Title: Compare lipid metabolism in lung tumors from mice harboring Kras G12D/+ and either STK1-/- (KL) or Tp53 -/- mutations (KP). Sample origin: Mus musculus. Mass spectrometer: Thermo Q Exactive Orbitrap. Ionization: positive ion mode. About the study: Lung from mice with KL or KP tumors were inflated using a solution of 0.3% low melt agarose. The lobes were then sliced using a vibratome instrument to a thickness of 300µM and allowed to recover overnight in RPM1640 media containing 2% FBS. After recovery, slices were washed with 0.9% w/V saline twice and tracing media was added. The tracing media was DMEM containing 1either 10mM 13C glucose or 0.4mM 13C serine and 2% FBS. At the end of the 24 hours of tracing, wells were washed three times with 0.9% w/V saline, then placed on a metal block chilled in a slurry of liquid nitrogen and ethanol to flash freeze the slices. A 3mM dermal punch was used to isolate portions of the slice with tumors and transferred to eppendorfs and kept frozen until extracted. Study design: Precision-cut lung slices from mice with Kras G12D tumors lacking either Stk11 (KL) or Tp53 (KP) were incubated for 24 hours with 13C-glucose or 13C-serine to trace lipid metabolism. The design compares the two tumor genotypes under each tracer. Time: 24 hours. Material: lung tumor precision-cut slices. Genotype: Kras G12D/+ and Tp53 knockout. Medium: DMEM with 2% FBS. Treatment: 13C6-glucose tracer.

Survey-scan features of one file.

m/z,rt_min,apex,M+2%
1476.073,12.28,3.7e6,-
1576.197,12.28,1.7e6,-
1537.135,12.28,1.5e6,-
950.790,12.28,1.5e6,-
1452.104,12.28,1.3e6,-
1436.067,12.28,1.3e6,-
609.523,12.28,1.2e6,-
784.664,12.28,1.1e6,-
580.529,12.28,1.0e6,-
785.577,12.29,5.0e6,-
1445.075,12.29,3.3e6,-
577.519,12.29,3.2e6,-
1428.072,12.29,1.2e6,-
1455.110,12.29,1.2e6,-
1500.074,12.29,1.1e6,-
693.562,12.29,8.9e5,-
824.648,12.29,7.4e5,-
1554.180,12.30,3.3e6,-
1468.073,12.30,1.9e6,74
973.795,12.30,1.1e6,-
697.592,12.30,8.5e5,-
728.604,12.30,8.2e5,-
926.808,12.30,7.4e5,-
1466.055,12.30,7.1e5,-
1454.106,12.30,6.6e5,-
729.574,12.30,6.6e5,-
1512.127,12.31,3.4e6,83
741.525,12.31,1.7e6,-
772.524,12.31,1.7e6,-
819.630,12.31,1.0e6,-
1540.151,12.31,8.1e5,-
790.558,12.31,7.8e6,-
688.527,12.31,2.5e6,-
1557.193,12.31,2.4e6,41
1508.160,12.31,1.8e6,48
522.524,12.31,1.5e6,-
1538.141,12.31,1.1e6,-
788.543,12.31,8.7e5,-
801.610,12.31,8.4e5,-
730.574,12.32,4.1e6,-
1511.172,12.32,1.4e6,-
704.578,12.32,1.1e6,-
605.550,12.32,1.1e6,-
521.456,12.32,1.1e6,-
824.751,12.32,1.0e6,-
556.493,12.32,7.5e5,-
524.466,12.32,7.4e5,-
780.743,12.33,8.7e5,-
850.785,12.33,6.9e5,-
791.561,12.34,3.9e6,-
974.817,12.34,3.7e6,-
1594.178,12.34,2.4e6,-
1518.085,12.34,2.0e6,-
820.738,12.34,1.9e6,-
1568.162,12.34,1.9e6,-
1517.077,12.34,1.3e6,-
802.626,12.34,1.3e6,-
813.546,12.34,1.2e6,-
1516.147,12.34,9.6e5,-
1564.210,12.34,9.5e5,-
862.785,12.35,7.8e6,24
755.569,12.35,5.2e6,18
732.590,12.35,4.7e6,-
1549.186,12.35,4.0e6,42
1552.127,12.35,2.2e6,-
856.581,12.35,1.4e6,-
1472.097,12.35,1.0e6,-
840.574,12.35,9.2e5,-
1542.087,12.35,8.4e5,83
847.643,12.35,7.4e5,-
851.789,12.35,7.0e5,-
798.600,12.36,2.5e6,-
804.591,12.36,2.5e6,-
633.519,12.36,1.5e6,-
1545.105,12.36,1.1e6,-
1580.197,12.36,1.1e6,-
1505.127,12.36,1.1e6,-
1527.116,12.36,9.4e5,-
1560.134,12.36,9.2e5,-
1586.108,12.36,8.9e5,-
933.866,12.36,8.2e5,-
531.462,12.36,7.9e5,-
849.650,12.36,7.8e5,-
745.620,12.37,5.0e6,-
651.534,12.37,1.7e6,-
814.535,12.37,1.6e6,-
1516.073,12.37,1.5e6,-
745.605,12.37,1.4e6,-
800.558,12.37,1.2e6,-
630.508,12.37,1.2e6,-
1604.211,12.37,1.1e6,-
756.590,12.37,1.1e6,-
827.657,12.37,1.0e6,-
1644.193,12.38,1.4e6,67
534.524,12.38,1.3e6,-
1536.133,12.38,1.3e6,-
1539.148,12.38,1.2e6,-
1565.161,12.38,7.3e5,-
762.543,12.38,5.2e6,21
1544.162,12.38,3.6e6,-
